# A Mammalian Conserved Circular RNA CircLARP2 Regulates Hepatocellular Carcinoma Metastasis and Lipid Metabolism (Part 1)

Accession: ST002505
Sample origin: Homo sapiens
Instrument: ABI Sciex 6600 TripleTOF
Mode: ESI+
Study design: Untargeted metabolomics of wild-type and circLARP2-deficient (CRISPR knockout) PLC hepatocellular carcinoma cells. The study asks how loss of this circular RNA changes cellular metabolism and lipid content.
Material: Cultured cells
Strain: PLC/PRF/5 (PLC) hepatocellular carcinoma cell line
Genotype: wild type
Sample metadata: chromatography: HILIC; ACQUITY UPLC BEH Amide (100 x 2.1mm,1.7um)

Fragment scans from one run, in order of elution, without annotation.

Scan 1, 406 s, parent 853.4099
409.1210 : 251, 853.4078 : 1000

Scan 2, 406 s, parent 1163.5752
853.7568 : 99, 1163.5735 : 1000

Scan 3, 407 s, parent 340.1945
138.0513 : 1000, 161.0336 : 500, 166.0888 : 500, 193.1106 : 1000, 235.1263 : 1000, 263.1100 : 500, 281.1164 : 500

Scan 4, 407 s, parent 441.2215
110.0671 : 171, 144.0558 : 171, 155.0924 : 171, 175.1165 : 171, 234.1297 : 171, 267.1117 : 171, 320.0295 : 342, 320.0446 : 171, 381.1919 : 171, 424.1998 : 342, 441.2202 : 1000

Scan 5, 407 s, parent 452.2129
89.0533 : 500, 133.0728 : 500, 142.9498 : 500, 297.0534 : 500, 337.1327 : 500, 355.1417 : 1000, 452.2121 : 1000

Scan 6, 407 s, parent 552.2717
70.0668 : 500, 397.0131 : 500, 404.9934 : 500, 405.0104 : 500, 405.0387 : 1000

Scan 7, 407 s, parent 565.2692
206.0444 : 1000

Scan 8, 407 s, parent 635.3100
112.0500 : 453, 112.0589 : 302, 136.0722 : 151, 227.1112 : 151, 288.0215 : 302, 288.0358 : 453, 288.0501 : 151, 306.0502 : 1000, 306.0674 : 604, 367.9936 : 151, 452.0060 : 151, 452.0209 : 151, 482.0297 : 151, 500.0333 : 827, 500.0616 : 601, 524.0261 : 151, 524.0486 : 151, 524.0840 : 151, 627.2933 : 151, 635.3009 : 302

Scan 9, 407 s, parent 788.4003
348.0669 : 1000, 348.0853 : 500, 349.0901 : 1000, 350.0543 : 500, 440.1022 : 500, 440.1288 : 500, 537.1481 : 500

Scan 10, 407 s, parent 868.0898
280.0877 : 1000, 720.8202 : 1000, 788.6631 : 1000

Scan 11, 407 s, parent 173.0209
98.9828 : 1000

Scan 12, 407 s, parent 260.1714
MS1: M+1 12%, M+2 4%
46.0630 : 200, 70.0598 : 400, 70.0668 : 1000, 88.0892 : 400, 98.9828 : 200, 104.1056 : 400, 124.9968 : 200, 130.0411 : 200, 156.0652 : 200, 198.0906 : 400

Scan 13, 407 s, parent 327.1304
70.0598 : 333, 98.9884 : 667, 110.0715 : 1000, 116.0688 : 333, 152.0658 : 333, 153.0621 : 333, 156.0757 : 1000, 176.0829 : 333, 195.0860 : 333

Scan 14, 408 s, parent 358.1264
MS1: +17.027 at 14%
70.0586 : 200, 104.1070 : 1000, 112.1080 : 200, 184.0779 : 1000, 250.0935 : 200, 358.1245 : 200

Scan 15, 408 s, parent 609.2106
129.0990 : 82, 591.1903 : 82, 609.2121 : 1000

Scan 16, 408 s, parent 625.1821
524.1129 : 201, 582.2825 : 201, 609.2086 : 201, 625.1904 : 1000

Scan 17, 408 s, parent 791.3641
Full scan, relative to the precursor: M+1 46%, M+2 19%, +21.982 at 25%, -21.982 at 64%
773.3553 : 38, 791.3686 : 1000

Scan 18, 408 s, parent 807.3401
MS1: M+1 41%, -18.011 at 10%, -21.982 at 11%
702.3702 : 61, 702.6906 : 61, 791.3686 : 61, 807.3358 : 1000

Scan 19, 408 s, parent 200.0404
72.0842 : 750, 98.9743 : 250, 129.1052 : 1000

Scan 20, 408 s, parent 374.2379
72.0818 : 1000, 129.1021 : 500, 175.1200 : 500, 330.1841 : 500

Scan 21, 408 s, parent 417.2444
46.0649 : 500, 70.0585 : 500, 70.0679 : 500, 72.0771 : 500, 100.0340 : 500, 129.0494 : 500, 141.0958 : 500, 175.1200 : 500, 203.1498 : 1000, 215.1345 : 1000, 215.1489 : 500, 288.1882 : 500

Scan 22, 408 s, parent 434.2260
147.1126 : 1000, 213.0804 : 1000, 222.0925 : 1000, 254.0713 : 1000, 434.2256 : 1000

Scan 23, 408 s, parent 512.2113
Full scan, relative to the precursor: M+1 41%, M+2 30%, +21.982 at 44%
89.0598 : 500, 283.1625 : 500, 415.1602 : 1000

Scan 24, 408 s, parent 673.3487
70.0667 : 333, 343.9836 : 333, 344.0070 : 333, 470.2366 : 333, 470.2975 : 333, 673.3406 : 1000

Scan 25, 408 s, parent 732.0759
731.8210 : 104, 732.0795 : 1000, 732.1479 : 206, 732.1631 : 104, 732.2050 : 104, 732.3076 : 209, 732.3228 : 209, 732.3533 : 313

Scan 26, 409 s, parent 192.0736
56.0486 : 333, 58.9984 : 1000, 67.0338 : 333, 86.9847 : 333, 88.0403 : 333, 100.0157 : 667, 100.0200 : 667, 104.9978 : 333, 118.0345 : 333, 160.0488 : 333

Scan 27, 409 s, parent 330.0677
84.0583 : 1000, 137.0837 : 500, 169.1359 : 1000, 175.1107 : 500, 198.1102 : 500, 312.0528 : 500

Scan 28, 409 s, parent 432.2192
84.0454 : 500, 89.0585 : 1000, 104.1055 : 1000, 104.1112 : 500, 115.0898 : 500, 119.0780 : 500, 133.0743 : 500, 133.0873 : 500, 175.1182 : 500, 184.0739 : 500, 240.1016 : 500, 258.1032 : 500

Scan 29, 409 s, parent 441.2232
60.0577 : 333, 70.0609 : 667, 116.0657 : 333, 144.0607 : 333, 158.0922 : 667, 169.1194 : 333, 169.1395 : 333, 175.1200 : 667, 197.1146 : 333, 197.1264 : 667, 199.1004 : 333, 227.0940 : 333, 227.1110 : 333, 249.0809 : 333, 267.1091 : 667, 294.1153 : 333, 298.1512 : 333, 326.1620 : 667, 363.1731 : 333, 406.1760 : 333, 424.1878 : 667, 441.2227 : 1000

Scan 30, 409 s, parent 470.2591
129.0989 : 1000, 213.1152 : 1000, 213.1399 : 1000

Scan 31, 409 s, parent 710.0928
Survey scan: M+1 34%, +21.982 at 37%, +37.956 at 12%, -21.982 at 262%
137.0607 : 500, 250.0955 : 500, 341.0578 : 250, 363.0258 : 1000, 363.0553 : 500, 391.9972 : 250, 392.0333 : 500, 461.0156 : 250, 539.9912 : 250, 544.0151 : 250, 544.0381 : 250, 557.0418 : 250, 586.0349 : 250, 692.0582 : 250, 693.0345 : 500

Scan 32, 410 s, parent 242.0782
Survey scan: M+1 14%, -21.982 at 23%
60.0784 : 200, 86.0946 : 1000, 104.1113 : 600, 106.9885 : 200, 124.9983 : 600, 125.0140 : 200, 136.9966 : 600, 137.0081 : 600, 164.9877 : 200, 166.0634 : 600, 184.0607 : 400, 184.0740 : 600

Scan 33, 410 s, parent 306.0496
84.0429 : 1000

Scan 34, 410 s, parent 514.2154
513.8304 : 333, 514.1331 : 333, 514.1936 : 1000, 514.2223 : 667, 514.2606 : 333, 514.2924 : 333

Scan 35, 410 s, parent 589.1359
97.0241 : 500, 112.0454 : 1000, 112.0514 : 1000, 309.0393 : 500, 327.0459 : 500, 478.0700 : 500

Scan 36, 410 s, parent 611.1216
70.0609 : 250, 71.0678 : 250, 86.0985 : 250, 104.0482 : 250, 167.1153 : 250, 184.0721 : 250, 201.0982 : 750, 226.0640 : 250, 229.0933 : 250, 234.9991 : 250, 326.1545 : 250, 327.1653 : 250, 356.0636 : 500, 356.0796 : 250, 456.2580 : 250, 460.0750 : 1000, 460.0930 : 500, 460.1081 : 250, 500.0613 : 250, 500.0865 : 250, 534.9647 : 500, 568.2549 : 250, 593.2418 : 250, 611.1140 : 500

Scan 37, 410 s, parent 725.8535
234.1167 : 500, 378.9863 : 1000, 379.0192 : 500, 397.0157 : 500, 452.1939 : 500, 476.9830 : 1000, 590.9747 : 500, 591.0192 : 1000, 717.8273 : 500, 725.8577 : 1000

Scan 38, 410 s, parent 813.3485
216.0177 : 1000

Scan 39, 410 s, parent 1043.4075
409.1183 : 82, 1040.1290 : 82, 1043.4219 : 1000

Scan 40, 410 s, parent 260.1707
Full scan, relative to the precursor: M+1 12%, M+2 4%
46.0668 : 667, 70.0632 : 1000, 88.0905 : 667, 106.1124 : 333, 156.0616 : 333, 173.0898 : 333, 176.1164 : 333
